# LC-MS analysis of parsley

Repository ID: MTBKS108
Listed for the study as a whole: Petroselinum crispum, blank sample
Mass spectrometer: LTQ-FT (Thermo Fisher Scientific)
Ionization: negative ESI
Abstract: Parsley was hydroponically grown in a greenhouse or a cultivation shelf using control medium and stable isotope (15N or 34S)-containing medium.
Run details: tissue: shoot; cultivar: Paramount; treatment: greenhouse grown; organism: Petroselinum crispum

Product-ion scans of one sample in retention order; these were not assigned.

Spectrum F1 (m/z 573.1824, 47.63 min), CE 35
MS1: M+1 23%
strong (>30%): 399.174 417.173 529.313
medium (5-30%): 373.271 555.163 173.171 285.156 241.113
weak (<5%): 267.048

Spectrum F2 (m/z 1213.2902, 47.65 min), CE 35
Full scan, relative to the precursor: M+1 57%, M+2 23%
strong (>30%): 695.368 587.616 1195.614 1111.280 1018.894 1168.918 725.319 563.019 865.335
medium (5-30%): 1194.198 901.447

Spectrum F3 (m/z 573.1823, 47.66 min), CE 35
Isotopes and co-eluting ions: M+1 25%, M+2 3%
strong (>30%): 399.187 417.176 529.258
medium (5-30%): 373.108 555.368 173.117 285.119 241.110
weak (<5%): 441.234

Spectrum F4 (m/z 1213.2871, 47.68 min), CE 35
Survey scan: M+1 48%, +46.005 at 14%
strong (>30%): 1081.280 647.773 570.914 1194.046 651.440
medium (5-30%): 823.508 631.014 1195.193

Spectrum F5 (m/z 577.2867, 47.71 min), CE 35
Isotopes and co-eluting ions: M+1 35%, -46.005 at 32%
strong (>30%): 269.088 559.343 531.054 517.353 431.148
medium (5-30%): 533.275 535.329 445.280 373.214 457.393 419.284 415.377 399.091 412.269 447.097 241.241 499.074 532.055 563.075 489.478 471.468 515.392 425.207 487.235 283.206 176.017 397.404 558.209

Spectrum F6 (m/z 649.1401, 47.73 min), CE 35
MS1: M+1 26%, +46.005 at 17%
strong (>30%): 605.106

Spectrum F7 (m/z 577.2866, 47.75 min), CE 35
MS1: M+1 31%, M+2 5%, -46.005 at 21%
strong (>30%): 531.128 269.205 559.335
medium (5-30%): 517.361 533.213 373.268 431.486 487.341 445.509 515.510 488.884 558.500 535.207 415.245 413.192 499.228 412.238 510.273 421.278
weak (<5%): 355.339 540.882 369.840 397.309 400.179 427.398 469.025 402.391 444.863

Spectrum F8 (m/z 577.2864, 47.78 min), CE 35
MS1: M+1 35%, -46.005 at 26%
strong (>30%): 531.033
medium (5-30%): 533.157 559.380 517.264 269.140 535.394 431.147 558.678 445.249 487.219 491.210
weak (<5%): 540.967 437.999 374.438 415.350 414.044 499.382 299.209 553.343 233.283 419.719 309.383 514.500 459.493

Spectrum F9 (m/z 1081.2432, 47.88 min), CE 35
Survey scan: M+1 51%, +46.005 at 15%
strong (>30%): 1037.295 905.362 919.498
medium (5-30%): 1063.489 899.713 883.433 418.383 1051.380 486.167 387.282 486.967 811.028 1000.306 610.219 884.498 993.436 648.560 917.382

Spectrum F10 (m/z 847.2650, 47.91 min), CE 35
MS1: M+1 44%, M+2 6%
strong (>30%): 803.418 828.787 670.416 802.447 519.273 431.084 829.676
medium (5-30%): 671.330 683.216 816.429 739.921 769.140 508.546 563.561 417.203 800.456 506.499 685.218 653.211 507.678 478.250 784.159 344.425 523.106 509.273 300.210 315.352 577.202

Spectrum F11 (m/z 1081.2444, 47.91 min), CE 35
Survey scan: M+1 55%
strong (>30%): 1037.106 1017.460
medium (5-30%): 563.273 1062.810 937.414 1019.526 765.564 551.210 1037.728 1063.722 1018.627 905.370 1051.624 1062.201 316.980 1007.374 665.204 1048.828 960.733 786.145

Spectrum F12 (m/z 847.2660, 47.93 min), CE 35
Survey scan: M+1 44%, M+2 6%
strong (>30%): 803.392 829.306 828.293 431.205 671.232 802.762 519.178
medium (5-30%): 685.294 816.660 684.225 654.056 786.862 581.118 447.326 269.231 814.950 811.033 761.459 799.254 726.412 448.160 670.387 785.840 416.464 346.356 784.328 417.152 801.072

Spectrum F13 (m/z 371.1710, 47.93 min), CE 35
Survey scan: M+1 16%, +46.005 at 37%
strong (>30%): 311.089
medium (5-30%): 203.011 329.181 161.154 293.141 352.959 221.085 310.158 291.338
weak (<5%): 248.200 143.111 125.112 325.114 355.983 149.162 227.208

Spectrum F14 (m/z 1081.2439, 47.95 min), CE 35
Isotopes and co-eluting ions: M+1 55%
strong (>30%): 887.740 905.272 1037.055 611.680 1020.343 1027.591 858.234 1063.730 1021.713 1037.858
medium (5-30%): 605.067 419.402 417.255 1052.837 903.297 741.163

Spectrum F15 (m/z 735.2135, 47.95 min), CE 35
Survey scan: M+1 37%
strong (>30%): 563.230
medium (5-30%): 545.243 269.123 717.156 591.309
weak (<5%): 657.228 465.344 633.258 675.152

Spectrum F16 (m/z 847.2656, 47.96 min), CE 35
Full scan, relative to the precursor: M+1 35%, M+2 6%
strong (>30%): 803.019 829.306 828.210 671.496 519.210
medium (5-30%): 803.680 431.155 784.735 315.223 643.174 432.034 645.458 757.224 789.363 669.302 767.204 670.344 690.163 479.195 613.507 701.446 379.392 673.789 563.259 523.465 811.700 653.925 505.432

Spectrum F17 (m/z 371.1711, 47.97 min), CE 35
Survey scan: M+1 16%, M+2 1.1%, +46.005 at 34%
strong (>30%): 311.225 329.260
medium (5-30%): 202.946 161.106 149.137 341.163 251.029
weak (<5%): 343.161 206.104 353.087 146.996 297.269 354.255 283.121

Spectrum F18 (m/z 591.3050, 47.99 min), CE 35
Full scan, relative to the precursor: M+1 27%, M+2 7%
strong (>30%): 573.267 547.246 517.137 555.515 373.376 562.991 513.115 537.251
medium (5-30%): 565.456 549.365 415.394 501.165 414.099 533.079 203.058 206.040 499.314 429.266 473.653 182.957 485.375 543.066 316.816

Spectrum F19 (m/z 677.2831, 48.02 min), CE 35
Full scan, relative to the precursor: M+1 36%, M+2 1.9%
strong (>30%): 617.253 659.234
medium (5-30%): 645.366 585.242 520.216 627.198
weak (<5%): 633.220 402.332 444.365 488.188 541.229

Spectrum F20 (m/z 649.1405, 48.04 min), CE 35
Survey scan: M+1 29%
strong (>30%): 315.102 609.284
medium (5-30%): 591.246 300.081 636.301 590.555 519.181 475.185 633.495 614.417 497.389 632.551 505.311
weak (<5%): 459.333 386.669 615.337 619.331 489.247 301.303 576.762 560.207 601.394 432.963 504.369 572.408 399.439 461.392 531.643

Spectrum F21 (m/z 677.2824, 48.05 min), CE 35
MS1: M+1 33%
strong (>30%): 617.191 659.234
medium (5-30%): 645.269 520.227 627.336 585.301
weak (<5%): 444.327 488.246 402.156 644.294 541.499

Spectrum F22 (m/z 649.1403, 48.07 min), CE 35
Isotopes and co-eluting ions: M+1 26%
strong (>30%): 314.922 590.929 607.461 518.819 609.187
medium (5-30%): 632.131 633.246 636.131 300.102 519.438 397.390 423.254 570.626 488.933 371.383 441.093 545.216 507.161 505.170 301.057
weak (<5%): 363.021 614.523 615.130 606.107 500.324 637.578 459.263 401.727

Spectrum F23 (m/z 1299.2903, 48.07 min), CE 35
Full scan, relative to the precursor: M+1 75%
strong (>30%): 1265.966

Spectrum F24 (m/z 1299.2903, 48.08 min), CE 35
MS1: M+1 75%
strong (>30%): 1231.940 563.021 1282.670

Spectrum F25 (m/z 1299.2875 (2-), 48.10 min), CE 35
strong (>30%): 1093.312 928.345 1281.329

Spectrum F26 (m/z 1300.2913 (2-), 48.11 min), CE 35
strong (>30%): 1050.460 1268.881
medium (5-30%): 931.560 1234.751

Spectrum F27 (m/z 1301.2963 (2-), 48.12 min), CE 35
strong (>30%): 605.118 606.207
medium (5-30%): 1211.635 563.265 564.105 545.189 1255.467 1238.451 648.555 649.559 546.268
weak (<5%): 1253.630 855.094 971.561 811.339 473.311

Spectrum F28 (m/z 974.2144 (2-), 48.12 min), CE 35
strong (>30%): 930.230
medium (5-30%): 418.211 931.229
weak (<5%): 912.971 956.469 798.391 957.857 942.367 413.219 690.332 650.623 820.183 812.396 323.234 458.029 810.716 429.002 667.660 671.850 687.122

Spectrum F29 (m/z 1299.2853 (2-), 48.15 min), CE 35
strong (>30%): 692.489 715.202 859.116

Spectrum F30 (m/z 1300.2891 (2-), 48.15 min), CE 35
strong (>30%): 1123.234

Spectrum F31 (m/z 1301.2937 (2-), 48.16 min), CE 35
strong (>30%): 605.257 606.231
medium (5-30%): 1211.398 1255.578
weak (<5%): 1212.607 649.978 1170.172 467.533 648.679

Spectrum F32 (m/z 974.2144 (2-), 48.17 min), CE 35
strong (>30%): 930.360 579.214 688.336 955.805

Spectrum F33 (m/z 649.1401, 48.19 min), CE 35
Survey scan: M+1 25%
strong (>30%): 605.266
medium (5-30%): 323.243 451.191 443.245 631.395 570.275 503.179 284.745 193.188 470.118 560.444 329.107

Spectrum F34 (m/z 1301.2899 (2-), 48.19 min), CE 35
strong (>30%): 605.239 606.177
medium (5-30%): 1211.871 648.684
weak (<5%): 1255.653 649.851 1211.157 473.113

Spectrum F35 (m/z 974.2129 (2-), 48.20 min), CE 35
strong (>30%): 703.656
medium (5-30%): 485.242

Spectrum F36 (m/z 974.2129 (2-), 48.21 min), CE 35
strong (>30%): 625.132 710.936 915.670
medium (5-30%): 930.193 506.279 956.551 522.325

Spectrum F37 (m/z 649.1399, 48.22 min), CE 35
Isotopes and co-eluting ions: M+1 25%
strong (>30%): 605.187

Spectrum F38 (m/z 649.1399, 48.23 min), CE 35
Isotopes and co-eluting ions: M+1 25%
strong (>30%): 606.459 590.642
medium (5-30%): 521.219 402.257 480.324 505.305 605.382 343.411 408.681 375.367 559.206 487.375

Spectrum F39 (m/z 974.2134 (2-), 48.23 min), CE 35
strong (>30%): 930.195 913.160

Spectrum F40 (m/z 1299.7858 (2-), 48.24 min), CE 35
strong (>30%): 605.125
weak (<5%): 1210.723 1254.731 648.790 563.170

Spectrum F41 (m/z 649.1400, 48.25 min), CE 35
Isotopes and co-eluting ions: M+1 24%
strong (>30%): 606.244 631.401
medium (5-30%): 605.129 444.148 233.268 589.539 536.495 485.300 632.511

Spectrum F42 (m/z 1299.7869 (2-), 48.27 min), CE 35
strong (>30%): 605.172
weak (<5%): 648.880 1210.529 1254.637 563.315

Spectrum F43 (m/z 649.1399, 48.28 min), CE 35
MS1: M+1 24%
strong (>30%): 606.333
medium (5-30%): 470.695

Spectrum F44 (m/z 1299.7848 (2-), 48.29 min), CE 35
strong (>30%): 605.270
weak (<5%): 648.738 1254.831 1210.799 563.178

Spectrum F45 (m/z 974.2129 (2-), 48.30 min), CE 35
strong (>30%): 625.459 799.522 473.374

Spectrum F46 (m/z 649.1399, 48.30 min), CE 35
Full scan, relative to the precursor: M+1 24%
strong (>30%): 475.312 607.137 590.705
medium (5-30%): 547.162 469.975 447.241 609.171 621.431 632.624 615.418

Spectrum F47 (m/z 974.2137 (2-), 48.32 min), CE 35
strong (>30%): 931.298 625.230 536.203

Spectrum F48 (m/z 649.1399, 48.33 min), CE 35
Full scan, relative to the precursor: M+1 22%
strong (>30%): 607.253
medium (5-30%): 632.298 475.578 590.419 633.586 415.224 545.956 579.473 426.178

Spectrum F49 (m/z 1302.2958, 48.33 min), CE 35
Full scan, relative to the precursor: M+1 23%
strong (>30%): 607.054 606.150

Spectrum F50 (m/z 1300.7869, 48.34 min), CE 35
strong (>30%): 605.180 606.152
medium (5-30%): 1255.512
weak (<5%): 1211.886 649.921 1211.157 649.068 563.158

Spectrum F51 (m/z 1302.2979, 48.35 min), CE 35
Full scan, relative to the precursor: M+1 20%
strong (>30%): 606.289
